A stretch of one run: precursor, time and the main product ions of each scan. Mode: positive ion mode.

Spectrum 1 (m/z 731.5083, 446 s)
[134.018, 11] / [180.007, 6] / [198.019, 10] / [215.047, 6] / [235.189, 13] / [252.217, 33] / [253.217, 6] / [275.187, 9]
[282.229, 8] / [328.237, 10] / [408.231, 9] / [426.245, 5] / [443.270, 7] / [461.281, 14] / [479.290, 11] / [580.456, 14]
[581.459, 5] / [695.486, 22] / [696.490, 10] / [713.497, 100] / [714.500, 46] / [715.503, 10]

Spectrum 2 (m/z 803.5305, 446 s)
[130.023, 37] / [148.035, 40] / [174.017, 43] / [192.029, 100] / [256.030, 36] / [265.204, 71] / [275.186, 53] / [284.244, 59]
[293.200, 36] / [310.225, 34] / [328.239, 35] / [422.248, 34] / [438.241, 39] / [466.239, 39] / [484.251, 62] / [594.473, 34]
[741.529, 63] / [742.533, 38] / [767.506, 41] / [785.519, 79] / [786.518, 39] / [803.528, 98]

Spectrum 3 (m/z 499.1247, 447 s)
[167.034, 2] / [223.044, 2] / [224.044, 1] / [225.039, 2] / [226.025, 1] / [227.021, 2] / [237.064, 3] / [238.062, 2]
[239.060, 7] / [240.062, 1] / [281.040, 1] / [301.048, 2] / [342.008, 1] / [343.005, 3] / [344.003, 1] / [357.066, 1]
[359.018, 2] / [360.019, 1] / [361.018, 5] / [362.021, 2] / [363.007, 1] / [499.124, 100]

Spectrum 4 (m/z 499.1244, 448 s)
[149.020, 3] / [184.865, 4] / [225.033, 3] / [226.937, 2] / [237.065, 3] / [239.061, 5] / [301.039, 4] / [343.007, 4]
[361.022, 6] / [497.344, 2] / [499.124, 100]

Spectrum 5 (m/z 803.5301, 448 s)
[148.035, 32] / [166.026, 29] / [174.017, 49] / [192.028, 73] / [210.018, 32] / [212.039, 33] / [249.207, 41] / [265.201, 57]
[266.207, 29] / [275.186, 35] / [284.247, 40] / [293.199, 52] / [422.249, 50] / [438.241, 37] / [484.249, 48] / [741.533, 79]
[744.509, 56] / [745.505, 36] / [767.513, 35] / [785.517, 51] / [786.527, 40] / [803.526, 100]

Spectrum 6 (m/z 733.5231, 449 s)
[134.018, 81] / [252.216, 35] / [265.202, 44] / [275.187, 22] / [292.213, 50] / [293.199, 45] / [310.226, 65] / [328.238, 83]
[346.249, 69] / [408.232, 39] / [426.243, 88] / [427.247, 20] / [461.281, 24] / [564.461, 21] / [582.469, 20] / [695.488, 23]
[697.502, 19] / [713.497, 100] / [714.501, 47] / [715.512, 71] / [716.516, 28] / [733.522, 39]

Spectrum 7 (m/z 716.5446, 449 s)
[149.030, 32] / [272.244, 9] / [278.234, 100] / [279.235, 20] / [296.246, 99] / [297.248, 20] / [320.246, 19] / [364.239, 19]
[408.280, 9] / [409.263, 58] / [410.266, 17] / [426.291, 12] / [427.281, 9] / [550.482, 49] / [551.485, 23] / [568.492, 35]
[569.496, 14] / [680.522, 33] / [681.520, 19] / [698.533, 54] / [699.534, 25] / [716.543, 16]

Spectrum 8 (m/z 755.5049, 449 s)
[368.232, 1] / [422.249, 1] / [562.439, 1] / [580.454, 2] / [581.456, 1] / [592.455, 2] / [593.457, 1] / [604.456, 1]
[620.444, 1] / [622.465, 4] / [623.471, 1] / [638.461, 3] / [639.465, 1] / [640.476, 4] / [641.477, 1] / [687.488, 1]
[735.475, 1] / [737.493, 1] / [738.498, 1] / [741.535, 1] / [753.490, 34] / [755.505, 100]

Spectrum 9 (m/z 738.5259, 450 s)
[134.018, 5] / [293.203, 3] / [328.237, 4] / [329.242, 3] / [346.248, 3] / [347.255, 4] / [427.246, 3] / [428.248, 4]
[590.476, 7] / [591.477, 4] / [608.490, 4] / [647.500, 3] / [649.513, 16] / [650.519, 5] / [665.510, 3] / [703.486, 7]
[717.521, 4] / [718.530, 3] / [721.500, 15] / [722.501, 7] / [735.522, 3] / [738.527, 100]

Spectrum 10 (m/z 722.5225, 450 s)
[104.003, 4] / [112.008, 2] / [112.992, 2] / [130.022, 2] / [140.008, 22] / [140.994, 1] / [141.008, 2] / [158.020, 31]
[159.024, 3] / [161.106, 1] / [163.124, 1] / [176.033, 100] / [177.036, 7] / [178.035, 1] / [191.156, 2] / [205.174, 1]
[231.197, 2] / [278.241, 1] / [297.248, 1] / [311.244, 1] / [683.531, 1] / [701.550, 1]

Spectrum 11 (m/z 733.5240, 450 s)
[100.008, 24] / [126.027, 25] / [134.018, 90] / [265.201, 49] / [275.187, 29] / [292.214, 65] / [293.199, 59] / [310.226, 88]
[328.238, 85] / [346.249, 73] / [408.231, 43] / [426.243, 100] / [427.246, 21] / [461.281, 23] / [564.461, 22] / [582.470, 26]
[697.500, 24] / [713.499, 68] / [714.501, 30] / [715.511, 62] / [716.513, 26] / [733.521, 48]

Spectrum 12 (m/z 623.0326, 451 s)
[289.932, 5] / [331.943, 7] / [351.949, 6] / [393.964, 14] / [413.970, 9] / [415.966, 10] / [455.983, 14] / [457.979, 4]
[475.990, 14] / [477.986, 29] / [540.003, 78] / [541.007, 9] / [558.015, 25] / [559.017, 4] / [623.032, 100]

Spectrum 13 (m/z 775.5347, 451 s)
[100.007, 6] / [146.020, 8] / [164.031, 25] / [228.032, 6] / [249.205, 12] / [266.233, 27] / [275.186, 12] / [328.237, 10]
[438.242, 9] / [473.281, 8] / [491.294, 14] / [509.305, 8] / [576.464, 6] / [594.474, 14] / [595.477, 6] / [721.501, 9]
[739.513, 27] / [740.516, 13] / [757.524, 100] / [758.527, 46] / [759.530, 12] / [775.536, 8]

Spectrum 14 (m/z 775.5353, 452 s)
[100.008, 7] / [146.019, 8] / [164.032, 28] / [228.032, 8] / [249.206, 16] / [266.233, 28] / [275.187, 14] / [282.230, 7]
[328.238, 11] / [438.242, 9] / [473.282, 9] / [491.292, 12] / [509.304, 7] / [594.474, 13] / [595.478, 5] / [721.501, 9]
[739.513, 28] / [740.518, 14] / [757.524, 100] / [758.528, 44] / [759.531, 11] / [775.537, 6]

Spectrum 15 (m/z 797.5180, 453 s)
[119.055, 2] / [133.073, 2] / [145.075, 3] / [149.106, 2] / [161.108, 3] / [173.108, 3] / [187.126, 2] / [201.143, 2]
[241.181, 2] / [267.196, 2] / [285.206, 2] / [333.231, 15] / [334.236, 4] / [359.250, 5] / [606.473, 4] / [635.471, 2]
[636.465, 2] / [652.477, 8] / [653.479, 3] / [735.518, 2] / [779.511, 3] / [797.518, 100]

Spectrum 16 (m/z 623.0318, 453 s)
[289.931, 5] / [331.943, 8] / [351.948, 5] / [353.947, 4] / [393.962, 13] / [413.970, 10] / [415.965, 10] / [455.982, 15]
[457.980, 5] / [475.989, 16] / [477.985, 28] / [478.981, 4] / [540.004, 76] / [541.006, 8] / [558.015, 25] / [623.032, 100]

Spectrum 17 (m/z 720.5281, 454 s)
[176.033, 3] / [244.210, 8] / [252.252, 5] / [264.253, 20] / [265.239, 9] / [282.266, 58] / [283.268, 12] / [286.224, 4]
[300.277, 24] / [301.282, 4] / [318.288, 4] / [478.456, 2] / [490.458, 4] / [508.469, 21] / [509.472, 7] / [526.480, 100]
[527.484, 35] / [528.487, 5] / [544.491, 40] / [545.494, 15] / [546.496, 3] / [702.516, 3]

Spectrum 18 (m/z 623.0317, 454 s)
[269.923, 4] / [287.933, 4] / [289.932, 5] / [291.926, 4] / [331.944, 10] / [351.950, 7] / [373.956, 4] / [393.963, 17]
[413.969, 11] / [415.966, 10] / [455.982, 16] / [457.979, 4] / [475.988, 15] / [477.984, 31] / [478.982, 4] / [540.003, 85]
[541.007, 9] / [558.015, 26] / [623.032, 100]

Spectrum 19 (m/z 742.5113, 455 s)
[149.030, 4] / [278.234, 11] / [279.232, 2] / [296.246, 14] / [297.248, 3] / [364.241, 2] / [409.263, 8] / [566.475, 35]
[567.479, 14] / [568.483, 3] / [569.452, 2] / [576.502, 7] / [577.498, 3] / [594.509, 5] / [595.515, 2] / [706.541, 6]
[707.537, 2] / [724.548, 8] / [725.550, 4] / [739.511, 15] / [740.515, 8] / [742.511, 100]

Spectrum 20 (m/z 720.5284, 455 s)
[163.125, 9] / [191.158, 7] / [200.035, 12] / [244.212, 11] / [264.254, 24] / [265.240, 11] / [282.265, 68] / [283.269, 15]
[294.230, 13] / [300.277, 28] / [312.241, 18] / [330.254, 12] / [508.470, 22] / [509.469, 7] / [526.480, 100] / [527.484, 37]
[529.460, 18] / [544.492, 39] / [545.494, 14] / [566.474, 12] / [699.517, 10] / [717.530, 11]

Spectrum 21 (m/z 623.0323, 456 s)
[289.929, 4] / [331.944, 8] / [351.950, 6] / [393.963, 15] / [413.970, 9] / [415.965, 10] / [455.983, 15] / [457.980, 5]
[475.990, 13] / [477.985, 27] / [540.003, 74] / [541.005, 8] / [558.015, 26] / [623.032, 100]

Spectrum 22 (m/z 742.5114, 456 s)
[252.216, 5] / [278.235, 20] / [296.246, 25] / [297.249, 5] / [409.262, 12] / [566.473, 11] / [567.480, 5] / [576.496, 14]
[577.502, 5] / [594.504, 10] / [606.473, 7] / [624.484, 8] / [706.539, 10] / [709.505, 5] / [724.553, 11] / [725.552, 6]
[727.515, 27] / [728.516, 10] / [729.524, 5] / [739.510, 100] / [740.515, 60] / [742.510, 33]

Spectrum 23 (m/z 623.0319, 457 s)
[289.930, 4] / [331.942, 10] / [351.950, 7] / [393.962, 17] / [413.970, 13] / [415.966, 9] / [455.983, 16] / [457.981, 5]
[475.989, 18] / [477.984, 32] / [478.981, 4] / [540.004, 86] / [541.008, 10] / [558.015, 32] / [623.032, 100]

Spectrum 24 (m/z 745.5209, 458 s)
[134.017, 10] / [198.019, 9] / [215.048, 8] / [235.189, 6] / [249.206, 6] / [252.216, 12] / [266.232, 10] / [296.248, 7]
[422.248, 8] / [457.288, 7] / [475.295, 9] / [493.305, 8] / [566.475, 7] / [576.461, 7] / [594.472, 14] / [709.504, 21]
[710.505, 9] / [711.517, 8] / [727.514, 100] / [728.517, 50] / [729.521, 16] / [742.514, 8]

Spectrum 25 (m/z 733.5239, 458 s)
[134.018, 47] / [180.007, 31] / [198.019, 35] / [215.048, 27] / [216.032, 15] / [249.206, 17] / [265.201, 42] / [272.244, 100]
[273.248, 17] / [275.187, 22] / [282.229, 17] / [362.224, 57] / [380.235, 17] / [408.233, 32] / [425.259, 29] / [426.243, 34]
[443.270, 29] / [499.299, 16] / [697.501, 18] / [715.513, 54] / [716.515, 26] / [733.522, 44]

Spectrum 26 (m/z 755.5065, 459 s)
[149.030, 1] / [276.217, 1] / [594.470, 6] / [595.474, 2] / [596.478, 1] / [622.465, 2] / [623.462, 1] / [640.474, 7]
[641.480, 3] / [665.508, 1] / [705.515, 1] / [722.529, 1] / [723.522, 1] / [737.495, 2] / [738.495, 1] / [740.547, 1]
[741.539, 1] / [752.492, 5] / [752.992, 4] / [753.494, 5] / [753.991, 1] / [755.505, 100]

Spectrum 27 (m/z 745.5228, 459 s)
[148.035, 11] / [235.189, 11] / [252.216, 23] / [272.245, 14] / [276.218, 22] / [278.232, 19] / [296.247, 20] / [422.247, 19]
[439.277, 17] / [440.263, 13] / [457.285, 13] / [475.297, 17] / [566.470, 11] / [569.453, 15] / [693.507, 10] / [709.499, 25]
[710.501, 10] / [711.513, 15] / [727.514, 100] / [728.516, 58] / [729.523, 25] / [742.506, 12]

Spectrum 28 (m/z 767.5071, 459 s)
[123.090, 1] / [140.992, 2] / [159.005, 2] / [191.160, 1] / [220.026, 6] / [311.283, 1] / [489.235, 1] / [495.291, 8]
[496.292, 2] / [511.285, 10] / [512.289, 2] / [529.456, 1] / [606.470, 2] / [624.481, 2] / [638.460, 3] / [652.473, 2]
[653.487, 1] / [675.536, 1] / [747.517, 1] / [764.543, 10] / [765.516, 100] / [767.509, 66]

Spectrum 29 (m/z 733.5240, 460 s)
[134.017, 28] / [180.007, 27] / [198.020, 49] / [215.049, 19] / [216.030, 22] / [265.202, 24] / [272.245, 90] / [275.187, 24]
[282.231, 16] / [362.224, 55] / [408.233, 29] / [425.257, 25] / [426.244, 33] / [443.268, 23] / [479.290, 21] / [715.512, 67]
[716.520, 20] / [730.478, 100] / [730.980, 61] / [731.483, 45] / [731.988, 16] / [733.523, 40]

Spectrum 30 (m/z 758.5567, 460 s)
[149.030, 16] / [259.191, 11] / [266.233, 7] / [276.217, 36] / [277.223, 7] / [294.230, 9] / [298.260, 10] / [312.241, 10]
[362.224, 11] / [390.220, 9] / [407.247, 14] / [424.274, 18] / [425.260, 22] / [592.492, 8] / [640.481, 11] / [722.536, 34]
[723.537, 16] / [740.544, 29] / [741.545, 17] / [755.506, 100] / [756.511, 47] / [758.555, 7]

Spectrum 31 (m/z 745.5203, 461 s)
[134.018, 15] / [148.033, 22] / [252.219, 34] / [265.202, 16] / [278.234, 40] / [296.245, 36] / [310.226, 15] / [311.283, 22]
[312.287, 15] / [328.238, 20] / [346.249, 13] / [409.261, 19] / [422.247, 14] / [426.241, 25] / [576.497, 24] / [594.502, 13]
[706.537, 17] / [709.502, 20] / [724.554, 18] / [727.511, 100] / [728.517, 50] / [729.526, 25]

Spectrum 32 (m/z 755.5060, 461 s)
[149.031, 14] / [266.233, 9] / [276.218, 26] / [298.262, 10] / [312.241, 7] / [362.225, 10] / [407.248, 10] / [424.274, 14]
[425.258, 18] / [546.488, 6] / [594.470, 8] / [640.479, 11] / [704.523, 6] / [722.533, 31] / [723.534, 10] / [740.543, 20]
[741.546, 9] / [752.493, 44] / [752.993, 38] / [753.495, 29] / [753.996, 6] / [755.506, 100]

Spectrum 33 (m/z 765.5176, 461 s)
[159.004, 3] / [220.027, 3] / [249.169, 3] / [311.251, 3] / [462.210, 3] / [495.284, 12] / [511.293, 9] / [512.286, 4]
[585.453, 7] / [617.493, 4] / [638.456, 8] / [675.534, 4] / [730.482, 15] / [730.977, 9] / [731.485, 3] / [733.467, 3]
[747.512, 7] / [751.501, 3] / [762.503, 4] / [763.436, 6] / [763.498, 34] / [765.516, 100]

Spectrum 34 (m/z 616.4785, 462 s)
[95.053, 4] / [100.007, 9] / [109.070, 4] / [118.020, 6] / [217.177, 4] / [235.188, 9] / [252.217, 24] / [253.216, 4]
[265.201, 3] / [310.227, 6] / [328.237, 8] / [334.227, 3] / [346.248, 6] / [364.259, 14] / [382.251, 3] / [540.004, 4]
[562.446, 4] / [580.456, 24] / [581.460, 10] / [598.468, 100] / [599.470, 43] / [600.475, 8]

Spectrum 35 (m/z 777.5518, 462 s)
[146.019, 24] / [164.032, 61] / [228.032, 21] / [246.045, 12] / [265.202, 26] / [275.186, 17] / [286.261, 60] / [287.265, 13]
[392.236, 16] / [410.249, 12] / [438.242, 51] / [439.247, 14] / [455.271, 19] / [456.256, 26] / [473.280, 20] / [596.490, 13]
[741.529, 31] / [742.533, 16] / [759.540, 100] / [760.544, 49] / [761.545, 12] / [777.550, 46]

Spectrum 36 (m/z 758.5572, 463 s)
[134.021, 8] / [146.887, 9] / [149.029, 9] / [198.019, 10] / [249.206, 12] / [265.200, 9] / [275.187, 11] / [276.219, 11]
[361.092, 15] / [407.250, 9] / [425.254, 13] / [452.142, 23] / [453.145, 11] / [478.158, 11] / [495.292, 21] / [510.153, 9]
[640.476, 9] / [722.530, 15] / [741.531, 15] / [755.504, 100] / [756.509, 43] / [758.547, 9]

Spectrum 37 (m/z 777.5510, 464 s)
[100.008, 13] / [146.019, 23] / [164.032, 57] / [228.033, 23] / [265.202, 33] / [275.186, 23] / [282.230, 14] / [286.261, 67]
[287.265, 15] / [328.237, 14] / [392.236, 17] / [438.244, 47] / [439.246, 13] / [455.270, 18] / [456.258, 23] / [473.282, 19]
[723.517, 13] / [741.530, 29] / [742.531, 14] / [759.540, 100] / [760.542, 47] / [777.550, 39]

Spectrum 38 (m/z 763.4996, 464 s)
[291.181, 2] / [292.184, 1] / [311.246, 1] / [495.290, 11] / [496.293, 3] / [497.297, 1] / [509.270, 4] / [510.275, 1]
[601.445, 1] / [761.490, 2] / [763.500, 100]

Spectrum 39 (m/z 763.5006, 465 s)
[291.180, 2] / [311.246, 1] / [495.291, 9] / [496.294, 3] / [509.267, 5] / [510.272, 2] / [761.498, 2] / [763.500, 100]

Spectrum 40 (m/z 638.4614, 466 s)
[109.069, 1] / [147.091, 1] / [177.097, 1] / [184.867, 1] / [311.285, 1] / [329.231, 1] / [353.220, 1] / [368.231, 1]
[369.236, 1] / [545.251, 1] / [592.458, 3] / [593.456, 2] / [605.278, 1] / [606.281, 1] / [620.449, 12] / [621.451, 5]
[622.454, 1] / [635.149, 15] / [635.247, 1] / [636.148, 13] / [636.246, 1] / [638.461, 100]

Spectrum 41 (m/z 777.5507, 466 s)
[146.021, 34] / [164.031, 81] / [265.200, 44] / [275.188, 31] / [286.261, 81] / [293.201, 24] / [328.235, 23] / [438.243, 55]
[439.252, 24] / [456.256, 44] / [473.281, 23] / [543.326, 25] / [584.522, 38] / [714.482, 95] / [715.484, 50] / [723.516, 24]
[741.528, 46] / [742.535, 34] / [759.542, 100] / [760.544, 47] / [775.506, 64] / [777.545, 57]

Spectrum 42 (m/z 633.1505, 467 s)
[118.020, 1] / [223.045, 3] / [224.046, 2] / [225.039, 2] / [227.022, 1] / [266.984, 1] / [268.983, 1] / [284.996, 2]
[285.996, 2] / [286.994, 2] / [299.050, 2] / [300.051, 2] / [301.048, 3] / [355.060, 4] / [356.061, 4] / [357.059, 8]
[358.057, 2] / [359.019, 1] / [361.017, 2] / [371.096, 1] / [373.090, 2] / [633.150, 100]

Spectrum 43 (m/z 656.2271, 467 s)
[165.068, 6] / [223.047, 45] / [225.041, 7] / [284.998, 21] / [297.072, 6] / [299.052, 9] / [355.060, 90] / [356.059, 35]
[357.057, 20] / [359.020, 19] / [371.092, 32] / [372.089, 9] / [373.082, 7] / [429.088, 9] / [445.116, 9] / [541.114, 8]
[625.220, 9] / [635.462, 6] / [652.477, 35] / [653.480, 100] / [654.427, 11] / [654.488, 25]

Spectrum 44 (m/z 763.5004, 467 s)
[127.011, 1] / [223.189, 1] / [241.175, 1] / [243.067, 1] / [257.199, 1] / [286.260, 1] / [291.179, 3] / [307.213, 3]
[308.218, 1] / [334.236, 1] / [491.257, 8] / [492.261, 2] / [495.289, 9] / [496.294, 2] / [509.271, 8] / [510.276, 2]
[517.276, 4] / [518.277, 1] / [760.523, 1] / [761.483, 2] / [761.538, 1] / [763.501, 100]

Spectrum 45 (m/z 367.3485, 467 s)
[73.010, 25] / [79.018, 7] / [107.058, 9] / [109.071, 9] / [121.074, 6] / [149.021, 13] / [149.104, 6] / [153.108, 6]
[167.031, 16] / [169.014, 7] / [184.867, 14] / [228.984, 6] / [265.004, 8] / [266.985, 84] / [268.965, 52] / [281.038, 26]
[283.021, 27] / [284.997, 100] / [299.051, 49] / [303.008, 13] / [355.059, 14] / [359.235, 7]

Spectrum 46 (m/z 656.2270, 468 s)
[149.019, 3] / [223.046, 14] / [224.047, 3] / [225.027, 4] / [266.984, 3] / [284.996, 7] / [299.050, 7] / [300.053, 3]
[341.009, 4] / [355.061, 40] / [356.061, 16] / [357.060, 10] / [359.019, 7] / [371.094, 12] / [372.095, 4] / [373.089, 4]
[429.080, 5] / [467.099, 4] / [635.471, 7] / [652.477, 24] / [653.480, 100] / [654.485, 27]

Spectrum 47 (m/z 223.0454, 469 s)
[73.011, 4] / [118.970, 2] / [132.986, 3] / [136.981, 2] / [151.000, 5] / [162.946, 2] / [164.961, 2] / [169.012, 6]
[178.942, 2] / [180.959, 3] / [189.000, 3] / [190.980, 69] / [191.981, 9] / [192.978, 6] / [194.976, 3] / [196.955, 5]
[207.013, 91] / [208.014, 12] / [208.992, 100] / [209.993, 16] / [210.990, 8] / [214.968, 3]

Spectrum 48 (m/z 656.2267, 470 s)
[223.045, 12] / [225.025, 4] / [266.985, 3] / [281.038, 2] / [284.995, 6] / [299.049, 6] / [300.049, 2] / [331.079, 2]
[355.060, 24] / [356.059, 8] / [357.058, 6] / [359.018, 5] / [371.092, 6] / [372.093, 2] / [373.079, 2] / [467.095, 3]
[607.475, 2] / [634.465, 4] / [635.469, 7] / [652.474, 24] / [653.480, 100] / [654.482, 25]

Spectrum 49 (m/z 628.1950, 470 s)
[100.007, 15] / [118.021, 12] / [223.046, 48] / [224.046, 9] / [225.025, 21] / [266.984, 15] / [281.037, 13] / [284.996, 35]
[285.996, 10] / [299.049, 41] / [300.050, 12] / [310.226, 16] / [328.237, 8] / [341.008, 9] / [355.061, 100] / [356.062, 31]
[357.058, 20] / [359.019, 23] / [360.019, 8] / [371.093, 18] / [429.081, 8] / [612.483, 9]

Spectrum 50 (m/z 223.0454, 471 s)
[73.011, 6] / [91.022, 2] / [132.986, 5] / [149.021, 1] / [151.000, 6] / [152.977, 2] / [167.034, 2] / [169.010, 5]
[178.948, 2] / [178.981, 2] / [180.960, 4] / [188.997, 2] / [190.980, 58] / [191.981, 10] / [192.979, 3] / [196.955, 5]
[207.013, 70] / [208.013, 12] / [208.992, 100] / [209.992, 15] / [210.989, 10] / [214.968, 2]

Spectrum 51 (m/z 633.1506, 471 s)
[100.008, 10] / [118.020, 8] / [130.022, 2] / [223.047, 2] / [284.245, 2] / [286.996, 2] / [293.200, 2] / [299.049, 2]
[301.048, 2] / [310.225, 7] / [311.215, 2] / [328.237, 5] / [346.248, 2] / [355.059, 3] / [356.060, 3] / [357.058, 5]
[358.059, 2] / [364.261, 2] / [396.268, 2] / [594.473, 2] / [612.483, 3] / [633.149, 100]

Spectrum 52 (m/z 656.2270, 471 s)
[132.057, 2] / [167.033, 2] / [223.045, 7] / [284.999, 4] / [299.047, 3] / [331.081, 3] / [355.061, 10] / [356.059, 5]
[357.055, 3] / [359.016, 3] / [371.089, 4] / [373.077, 2] / [429.077, 4] / [543.203, 2] / [607.477, 2] / [608.472, 2]
[634.467, 4] / [635.463, 9] / [636.483, 2] / [652.474, 24] / [653.479, 100] / [654.482, 29]

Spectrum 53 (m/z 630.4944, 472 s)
[73.011, 10] / [100.008, 24] / [118.021, 22] / [223.046, 48] / [224.046, 13] / [225.025, 26] / [266.984, 12] / [281.038, 11]
[284.995, 36] / [285.996, 10] / [299.049, 47] / [300.051, 13] / [310.226, 20] / [311.223, 9] / [328.236, 15] / [355.061, 100]
[356.061, 37] / [357.058, 19] / [359.020, 27] / [371.091, 19] / [594.474, 9] / [612.485, 12]

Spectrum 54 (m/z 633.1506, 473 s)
[100.007, 4] / [118.021, 4] / [223.047, 3] / [224.047, 1] / [225.034, 1] / [227.024, 1] / [284.997, 2] / [286.995, 2]
[293.200, 1] / [300.051, 1] / [301.046, 1] / [310.225, 3] / [328.237, 2] / [355.060, 2] / [356.060, 2] / [357.060, 5]
[358.060, 2] / [361.019, 1] / [373.088, 1] / [396.267, 2] / [612.483, 2] / [633.150, 100]

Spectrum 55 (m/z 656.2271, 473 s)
[131.056, 4] / [171.117, 4] / [213.913, 5] / [223.046, 6] / [225.023, 4] / [284.995, 6] / [299.053, 5] / [355.062, 16]
[356.063, 8] / [357.057, 6] / [359.021, 6] / [371.093, 6] / [498.193, 4] / [579.257, 17] / [580.261, 6] / [635.464, 6]
[636.484, 5] / [652.477, 24] / [653.302, 8] / [653.479, 100] / [654.295, 4] / [654.482, 22]

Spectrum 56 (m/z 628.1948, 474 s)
[100.008, 12] / [118.021, 20] / [223.045, 56] / [224.047, 13] / [225.025, 26] / [266.983, 15] / [281.038, 16] / [284.995, 40]
[285.995, 9] / [299.049, 45] / [300.049, 15] / [310.225, 17] / [328.236, 12] / [341.006, 11] / [355.060, 100] / [356.061, 38]
[357.058, 20] / [359.018, 26] / [360.021, 9] / [371.092, 22] / [372.094, 9] / [612.482, 18]

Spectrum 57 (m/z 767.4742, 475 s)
[413.125, 2] / [425.089, 10] / [439.108, 3] / [457.116, 28] / [458.124, 5] / [487.128, 2] / [489.241, 5] / [491.257, 11]
[492.264, 5] / [517.275, 6] / [518.276, 2] / [519.287, 4] / [608.494, 3] / [633.149, 3] / [645.520, 2] / [654.488, 4]
[735.427, 4] / [736.423, 3] / [763.497, 2] / [764.525, 8] / [765.520, 8] / [767.474, 100]

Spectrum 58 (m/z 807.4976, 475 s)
[95.053, 4] / [113.066, 6] / [141.101, 12] / [155.082, 40] / [156.087, 5] / [223.188, 36] / [224.191, 4] / [239.219, 5]
[251.185, 14] / [269.196, 10] / [313.263, 74] / [314.265, 14] / [325.227, 45] / [326.229, 10] / [539.290, 4] / [563.466, 100]
[564.469, 35] / [565.475, 11] / [640.475, 49] / [641.481, 13] / [642.486, 4] / [805.512, 9]

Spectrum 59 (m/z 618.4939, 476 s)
[100.008, 92] / [118.021, 93] / [130.022, 25] / [254.232, 16] / [265.202, 21] / [272.244, 100] / [273.247, 18] / [293.198, 30]
[310.226, 80] / [311.220, 20] / [328.238, 51] / [346.249, 25] / [364.260, 20] / [384.267, 40] / [393.964, 13] / [477.985, 24]
[540.004, 63] / [558.015, 19] / [582.471, 25] / [600.482, 43] / [601.487, 19] / [618.493, 23]

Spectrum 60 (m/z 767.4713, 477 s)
[243.068, 1] / [277.204, 1] / [305.201, 1] / [307.215, 1] / [425.090, 3] / [439.105, 1] / [457.116, 11] / [458.118, 2]
[489.101, 1] / [489.240, 7] / [490.247, 2] / [491.258, 13] / [492.258, 4] / [517.274, 7] / [518.275, 2] / [519.291, 4]
[520.293, 1] / [735.423, 1] / [736.429, 1] / [764.506, 2] / [765.509, 2] / [767.474, 100]

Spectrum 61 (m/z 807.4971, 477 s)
[95.053, 4] / [113.067, 5] / [141.102, 14] / [155.082, 50] / [223.187, 38] / [224.189, 5] / [233.175, 3] / [239.221, 8]
[251.184, 18] / [269.197, 7] / [313.262, 74] / [314.266, 14] / [325.227, 50] / [326.228, 9] / [333.229, 5] / [563.466, 100]
[564.469, 43] / [565.470, 10] / [640.477, 95] / [641.479, 32] / [642.488, 7] / [805.504, 7]

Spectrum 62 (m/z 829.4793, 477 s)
[104.076, 3] / [184.052, 6] / [291.181, 14] / [292.183, 2] / [313.263, 2] / [347.213, 2] / [353.251, 4] / [365.218, 10]
[366.223, 2] / [561.264, 2] / [580.284, 2] / [591.243, 6] / [603.461, 100] / [604.464, 47] / [605.471, 9] / [646.581, 2]
[662.456, 20] / [663.464, 9] / [767.473, 4] / [768.483, 3] / [769.480, 2] / [829.477, 20]

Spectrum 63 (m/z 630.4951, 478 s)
[100.008, 12] / [118.023, 12] / [223.046, 43] / [224.049, 9] / [225.026, 24] / [252.217, 19] / [281.037, 23] / [284.997, 36]
[285.995, 11] / [299.049, 47] / [301.051, 11] / [341.008, 13] / [355.061, 100] / [356.061, 24] / [357.058, 15] / [359.017, 21]
[360.019, 9] / [371.092, 19] / [372.094, 10] / [594.470, 28] / [612.483, 84] / [613.490, 42]

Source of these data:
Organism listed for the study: Rivulariaceae
Acquired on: maXis
Method: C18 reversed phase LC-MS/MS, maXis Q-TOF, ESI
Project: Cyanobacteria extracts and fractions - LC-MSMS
